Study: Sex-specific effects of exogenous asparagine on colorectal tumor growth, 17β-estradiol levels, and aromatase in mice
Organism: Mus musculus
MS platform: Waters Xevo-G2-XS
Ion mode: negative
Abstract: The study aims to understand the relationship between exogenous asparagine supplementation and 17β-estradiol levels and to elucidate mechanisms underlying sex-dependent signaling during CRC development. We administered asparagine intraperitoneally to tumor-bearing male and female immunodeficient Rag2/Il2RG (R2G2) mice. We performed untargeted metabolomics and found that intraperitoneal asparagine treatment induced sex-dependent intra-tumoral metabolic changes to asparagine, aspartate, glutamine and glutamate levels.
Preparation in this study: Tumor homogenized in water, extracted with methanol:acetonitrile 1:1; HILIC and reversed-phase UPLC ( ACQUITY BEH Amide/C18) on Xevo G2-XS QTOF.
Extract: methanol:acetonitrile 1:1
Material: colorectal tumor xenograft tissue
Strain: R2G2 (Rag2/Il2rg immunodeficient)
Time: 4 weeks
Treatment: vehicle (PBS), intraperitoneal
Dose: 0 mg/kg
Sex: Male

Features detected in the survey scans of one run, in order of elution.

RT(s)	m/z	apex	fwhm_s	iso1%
40	579.438	2.0e3	2	-
40	427.246	1.8e3	3	-
40	902.846	1.6e3	3	-
40	792.741	1.5e3	3	-
40	717.563	1.5e3	1	-
40	811.530	1.3e3	4	-
40	1005.766	1.2e3	3	-
41	371.218	2.2e3	4	-
41	490.356	2.2e3	2	-
41	716.518	1.7e3	7	-
41	693.570	1.7e3	3	-
41	531.436	1.6e3	3	-
41	525.368	1.4e3	2	-
41	172.049	1.2e3	1	-
41	132.055	1.0e3	2	-
41	334.203	6.6e3	2	-
41	151.013	6.0e3	3	-
41	256.038	4.6e3	3	-
41	289.054	2.6e3	3	-
41	501.367	2.3e3	2	-
41	349.234	2.0e3	5	-
41	237.183	1.9e3	4	-
41	555.433	1.7e3	3	-
41	323.219	1.7e3	3	-
41	737.552	1.6e3	3	-
41	134.034	1.1e3	3	-
41	989.780	9.3e2	2	-
41	241.071	5.1e3	3	-
41	401.164	2.6e3	2	-
41	789.548	2.2e3	3	58
41	744.552	2.1e3	6	-
41	786.521	2.0e3	5	-
41	743.536	2.0e3	4	-
41	681.395	1.9e3	2	-
41	705.399	1.8e3	4	-
41	1006.785	1.4e3	2	-
41	788.534	1.4e3	2	-
41	737.559	1.3e3	3	-
41	273.131	1.3e3	3	-
41	266.148	9.3e2	3	-
42	244.027	3.6e3	3	-
42	476.275	2.7e3	6	-
42	347.218	2.3e3	3	-
42	684.528	1.8e3	2	-
42	321.203	1.3e3	3	-
42	196.061	1.2e3	3	-
42	766.527	1.2e3	3	-
42	698.513	1.2e3	2	-
42	375.218	9.2e2	2	-
42	712.979	9.2e2	2	-
42	711.542	4.9e3	2	-
42	148.038	2.5e3	2	-
42	271.054	2.5e3	3	-
42	893.651	1.7e3	3	-
42	299.074	1.5e3	2	-
42	351.218	1.2e3	2	-
42	161.033	1.1e3	4	-
42	306.051	1.1e3	1	-
42	447.163	1.0e3	1	-
42	294.056	9.7e2	4	-
42	240.010	4.8e3	3	-
42	713.555	3.3e3	2	-
42	341.188	2.7e3	2	-
42	215.046	2.2e3	3	-
42	763.530	1.9e3	2	-
42	488.276	1.5e3	1	-
42	503.410	1.3e3	1	-
42	648.627	9.0e2	1	-
43	867.672	7.6e3	1	-
43	263.021	6.8e3	3	-
43	317.209	5.2e3	3	-
43	462.263	3.1e3	3	-
43	658.511	3.0e3	2	60
43	211.169	2.2e3	2	-
43	280.050	1.9e3	3	-
43	902.635	1.8e3	2	-
43	192.031	1.5e3	3	-
43	121.970	9.9e2	2	-
43	214.027	6.3e3	3	-
43	805.542	4.4e3	2	-
43	238.032	3.5e3	3	-
43	377.197	2.3e3	2	-
43	147.054	2.1e3	4	-
43	167.036	1.2e3	2	-
43	209.115	9.8e2	1	-
43	739.536	5.1e3	2	-
43	874.579	4.6e3	3	-
43	740.527	3.1e3	3	-
43	809.526	2.1e3	3	-
43	657.494	2.0e3	1	-
43	321.068	1.3e3	1	-
44	795.801	7.4e3	1	-
44	233.189	7.0e3	1	-
44	400.178	6.4e3	3	-
44	832.561	5.4e3	1	-
44	783.517	4.9e3	2	-
44	253.049	4.9e3	2	-
44	834.571	4.6e3	2	-
44	188.038	1.8e3	2	-
44	313.272	1.4e3	1	-
